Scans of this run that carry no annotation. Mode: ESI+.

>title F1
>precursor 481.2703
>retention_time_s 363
MZ=105.035|INT=731
MZ=199.174|INT=885
MZ=254.084|INT=808
MZ=265.106|INT=769
MZ=366.805|INT=1000
MZ=419.941|INT=731
MZ=436.948|INT=846
MZ=458.179|INT=731
MZ=479.151|INT=769
MZ=479.234|INT=731

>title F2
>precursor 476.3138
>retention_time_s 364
MZ=107.050|INT=220
MZ=135.080|INT=240
MZ=173.094|INT=154
MZ=191.105|INT=1000
MZ=192.110|INT=160
MZ=193.117|INT=72
MZ=253.147|INT=124
MZ=309.203|INT=94
MZ=310.206|INT=160
MZ=323.166|INT=143

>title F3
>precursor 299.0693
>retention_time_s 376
MZ=123.122|INT=216
MZ=209.014|INT=208
MZ=239.238|INT=320
MZ=257.246|INT=1000
MZ=258.247|INT=376
MZ=275.193|INT=224
MZ=275.257|INT=648
MZ=276.262|INT=240
MZ=281.050|INT=888
MZ=282.049|INT=408

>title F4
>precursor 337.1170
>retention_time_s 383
MZ=111.115|INT=913
MZ=177.082|INT=870
MZ=287.106|INT=1000
MZ=308.121|INT=1000
MZ=319.283|INT=1000
MZ=335.213|INT=609

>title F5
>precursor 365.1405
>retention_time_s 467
MZ=184.889|INT=613
MZ=223.158|INT=1000
MZ=321.843|INT=710

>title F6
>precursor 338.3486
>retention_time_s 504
MZ=107.965|INT=1000
MZ=164.078|INT=704
MZ=182.086|INT=741
MZ=198.182|INT=593
MZ=222.236|INT=741
MZ=300.871|INT=815
MZ=321.316|INT=667
MZ=322.350|INT=741

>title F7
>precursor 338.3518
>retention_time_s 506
MZ=131.087|INT=618
MZ=161.132|INT=559
MZ=184.887|INT=441
MZ=200.160|INT=647
MZ=208.048|INT=588
MZ=210.195|INT=559
MZ=296.260|INT=559
MZ=303.304|INT=1000
MZ=321.314|INT=559

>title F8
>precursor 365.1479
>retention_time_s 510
MZ=79.074|INT=1000
MZ=100.057|INT=889
MZ=107.965|INT=741
MZ=231.059|INT=778
MZ=252.878|INT=704
MZ=318.921|INT=815
MZ=322.271|INT=704

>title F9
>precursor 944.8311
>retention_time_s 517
MZ=136.119|INT=451
MZ=157.117|INT=490
MZ=184.889|INT=451
MZ=233.170|INT=569
MZ=284.820|INT=490
MZ=364.281|INT=431
MZ=604.545|INT=1000
MZ=605.537|INT=745
MZ=606.538|INT=588
MZ=643.511|INT=490

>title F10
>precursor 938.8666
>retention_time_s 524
MZ=149.127|INT=112
MZ=603.531|INT=1000
MZ=604.532|INT=483
MZ=605.521|INT=117
MZ=605.555|INT=125
MZ=885.790|INT=150
MZ=886.797|INT=188
MZ=921.815|INT=125
MZ=922.817|INT=154
MZ=936.651|INT=108

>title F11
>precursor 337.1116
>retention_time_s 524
MZ=129.987|INT=1000
MZ=162.906|INT=500
MZ=200.954|INT=500
MZ=203.071|INT=579
MZ=291.184|INT=631
MZ=301.105|INT=579

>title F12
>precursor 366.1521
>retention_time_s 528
MZ=176.971|INT=1000

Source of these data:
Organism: Homo sapiens
MS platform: maXis
Material: skin swab
Title: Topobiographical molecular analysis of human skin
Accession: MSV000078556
